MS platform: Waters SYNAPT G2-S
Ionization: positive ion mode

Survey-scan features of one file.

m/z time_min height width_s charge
332.331 7.98 5.2e4 4 1
332.331 8.07 1.4e5 4 1
365.136 8.11 1.5e4 6 1
399.250 8.16 2.1e4 3 1
421.232 8.16 2.1e4 3 1
332.331 8.18 6.2e5 4 1
489.209 8.18 1.1e4 3 1
240.268 8.18 9.8e3 3 1
496.339 8.20 1.1e5 3 1
402.357 8.20 2.7e4 4 1
335.125 8.20 2.2e4 5 -
351.099 8.20 1.6e4 5 -
644.457 8.20 1.1e4 9 1
517.334 8.22 1.4e4 4 1
600.431 8.22 1.2e4 10 1
556.405 8.22 1.1e4 10 1
284.331 8.27 6.7e4 4 1
522.355 8.32 2.4e4 5 1
482.360 8.36 2.7e4 5 -
326.378 8.36 1.9e4 4 1
360.362 8.45 2.7e4 4 1
360.363 8.57 1.1e5 4 1
430.389 8.60 2.1e4 5 1
556.442 8.75 1.4e4 4 1
512.415 8.77 1.5e4 4 1
468.389 8.77 1.5e4 3 1
524.370 8.77 1.3e4 3 1
363.311 8.79 1.9e4 4 1
407.337 8.79 1.3e4 4 1
269.100 8.86 1.5e4 5 -
388.394 8.92 1.1e4 5 1
377.325 9.06 9.2e3 3 1
726.535 9.31 1.1e4 7 1
682.509 9.32 1.2e4 7 1
391.342 9.32 1.1e4 4 1
413.266 9.98 3.5e4 5 1
429.240 9.98 3.5e4 5 1
393.297 9.98 1.9e4 4 -
409.271 9.98 9.2e3 4 1
457.271 10.49 1.2e4 16 1
441.297 10.51 1.1e4 15 1
826.624 10.69 1.1e4 10 1
509.324 10.72 5.2e4 4 1
493.350 10.72 2.4e4 4 1
327.253 10.72 1.4e4 4 1
488.395 10.72 1.0e4 4 1
782.598 10.75 1.2e4 9 1
738.572 10.80 9.5e3 10 1
663.452 11.47 1.5e4 7 1
685.435 11.47 1.3e4 7 1
701.409 11.49 9.7e3 7 1
550.628 11.59 6.9e4 11 1
537.355 11.67 9.5e4 5 1
521.381 11.67 4.1e4 5 1
516.425 11.67 2.6e4 5 1
355.284 11.67 1.7e4 5 1
565.386 13.03 1.5e4 5 1
214.918 13.10 3.2e4 3 -
230.890 13.10 1.7e4 3 -
1039.439 13.17 5.0e4 4 -
1036.959 13.17 2.5e4 6 -
1040.459 13.17 1.2e4 7 -
1101.366 13.17 9.2e3 7 -
1097.553 13.20 5.0e4 6 -
1039.631 13.20 4.5e4 5 -
1097.716 13.20 4.2e4 5 -
1170.392 13.20 4.1e4 6 -
985.697 13.20 4.0e4 6 -
1100.478 13.20 3.5e4 5 1
1166.457 13.20 3.4e4 6 -
1101.781 13.20 3.4e4 5 -
1100.544 13.20 3.1e4 6 -
1166.327 13.20 3.1e4 6 -
1170.323 13.20 3.1e4 6 -
985.855 13.20 2.9e4 5 -
1169.583 13.20 2.7e4 5 2
982.277 13.20 2.4e4 6 -
1039.361 13.20 2.3e4 6 -
1170.014 13.20 2.2e4 6 -
1097.839 13.20 2.1e4 6 -
1097.777 13.20 2.0e4 6 -
985.480 13.20 2.0e4 6 -
1101.599 13.20 1.9e4 6 -
1097.901 13.20 1.8e4 6 -
1166.568 13.20 1.7e4 6 -
984.793 13.20 1.6e4 7 -
1097.601 13.20 1.6e4 6 -
1181.645 13.20 1.6e4 6 -
1100.779 13.20 1.5e4 5 3
1097.476 13.20 1.4e4 5 -
1040.897 13.20 1.4e4 7 -
1097.955 13.20 1.4e4 6 -
1098.020 13.20 1.3e4 6 -
1050.625 13.20 1.3e4 10 -
1181.969 13.20 1.3e4 6 -
1168.949 13.20 1.3e4 5 2
1039.562 13.20 1.2e4 6 -
985.534 13.20 1.2e4 6 -
984.743 13.20 1.1e4 7 1
1169.082 13.20 1.0e4 5 -
